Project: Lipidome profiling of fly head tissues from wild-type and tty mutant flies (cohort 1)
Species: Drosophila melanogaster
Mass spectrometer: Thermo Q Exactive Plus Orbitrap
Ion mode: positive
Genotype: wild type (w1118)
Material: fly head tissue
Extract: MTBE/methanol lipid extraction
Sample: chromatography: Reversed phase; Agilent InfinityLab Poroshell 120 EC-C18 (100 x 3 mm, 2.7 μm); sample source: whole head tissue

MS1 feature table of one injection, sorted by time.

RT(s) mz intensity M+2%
763 424.297 6.3e4 -
763 715.555 5.6e4 -
763 743.482 5.5e4 -
763 690.552 5.9e5 -
763 645.496 3.4e5 -
763 758.472 3.2e5 -
763 740.543 3.0e5 -
763 663.507 2.9e5 -
763 739.498 2.9e5 -
763 533.884 1.8e5 -
763 418.425 1.4e5 -
763 385.415 1.3e5 -
763 551.294 1.3e5 -
763 566.523 7.6e4 -
763 431.352 6.5e4 -
763 408.392 6.0e4 -
763 450.333 5.8e4 -
763 327.078 5.4e4 -
764 776.519 3.6e5 -
764 748.498 1.9e5 -
764 801.941 1.4e5 -
764 723.517 9.9e4 -
764 368.234 8.5e4 -
764 796.739 7.8e4 -
764 738.647 7.2e4 -
764 893.594 6.2e4 -
764 395.349 4.3e5 -
764 363.304 1.0e5 -
764 306.264 6.6e4 -
765 774.564 1.4e5 -
765 362.339 1.3e5 -
765 825.549 1.2e5 -
765 375.374 1.1e5 -
765 355.357 8.1e4 -
765 569.305 7.5e4 -
765 411.383 5.8e4 -
765 674.475 3.6e5 -
765 367.227 1.3e5 -
765 392.401 1.2e5 -
765 842.575 1.2e5 -
765 904.590 9.3e4 -
765 363.228 8.7e4 -
766 675.507 4.7e5 -
766 771.515 2.8e5 -
766 808.560 2.6e5 -
766 638.466 1.7e5 -
766 777.524 1.7e5 -
766 535.300 1.7e5 -
766 525.434 1.6e5 -
766 565.519 1.5e5 -
766 892.591 1.3e5 -
766 652.449 1.2e5 -
766 638.433 1.1e5 -
766 396.334 1.1e5 -
766 552.332 1.0e5 -
766 802.444 8.5e4 -
766 405.300 7.9e4 -
766 742.478 6.8e4 -
766 709.460 6.4e4 -
766 366.264 6.4e4 -
766 373.322 6.3e4 -
766 526.410 1.3e5 -
766 749.503 1.1e5 -
766 349.346 7.6e4 -
766 354.285 5.6e4 -
767 800.543 2.5e5 -
767 411.431 1.4e5 -
767 568.355 1.1e5 -
767 398.399 1.0e5 -
767 892.982 9.0e4 -
767 536.613 6.0e4 -
767 831.585 5.7e4 -
767 395.331 3.5e5 -
767 685.551 1.7e5 -
767 759.454 1.3e5 -
767 813.546 1.3e5 -
768 524.431 4.4e5 -
768 522.460 1.0e5 -
768 801.597 7.7e4 -
768 430.425 6.3e4 -
768 615.582 5.5e4 -
768 758.449 1.6e5 -
768 866.552 1.2e5 -
768 729.023 6.3e4 -
769 703.555 4.3e5 -
769 551.328 2.4e5 -
769 584.525 1.1e5 -
769 429.372 1.1e5 -
769 571.512 9.1e4 -
769 869.595 8.4e4 -
769 769.568 6.7e4 -
769 325.310 5.1e4 -
769 885.546 5.6e5 -
769 684.457 4.3e5 -
769 512.431 4.1e5 -
769 521.456 2.5e5 -
769 734.472 2.1e5 -
769 768.494 1.9e5 -
769 801.550 1.5e5 -
769 742.030 1.4e5 -
